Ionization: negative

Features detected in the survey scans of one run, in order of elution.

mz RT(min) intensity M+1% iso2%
114.934 10.75 1.7e1 - -
103.924 10.75 1.4e1 - -
134.985 10.76 1.3e1 - -
146.934 10.76 1.3e1 - -
217.856 10.76 1.1e1 - -
102.949 10.77 3.1e1 - -
135.902 10.80 6.1e0 - -
124.898 10.80 3.0e0 - -
170.834 10.81 1.1e1 - -
137.009 10.82 3.5e1 - -
172.831 10.82 1.1e1 - -
209.833 10.82 5.1e0 - -
174.835 10.82 3.0e0 - -
103.919 10.83 1.3e1 - -
101.934 10.83 1.2e1 - -
153.871 10.83 8.6e0 - -
200.857 10.84 8.1e0 - -
485.277 10.85 7.1e0 - -
183.007 10.86 1.2e1 - -
159.867 10.86 1.2e1 - -
205.847 10.86 8.6e0 - -
208.824 10.87 7.1e0 - -
122.891 10.87 9.0e0 - -
182.846 10.87 4.1e0 - -
127.870 10.88 2.7e1 - -
136.884 10.88 8.1e0 - -
165.906 10.88 4.1e0 - -
162.840 10.89 1.9e1 - -
136.891 10.90 1.6e1 - -
134.990 10.90 1.1e1 - -
145.933 10.90 9.8e0 - -
125.872 10.91 3.1e1 - -
137.009 10.91 2.7e1 - -
102.949 10.91 2.6e1 - -
157.870 10.91 7.1e0 - -
173.870 10.92 1.4e1 - -
379.211 10.92 7.1e0 - -
418.979 10.93 1.3e1 - -
112.989 10.93 6.1e0 - -
144.922 10.93 1.3e1 - -
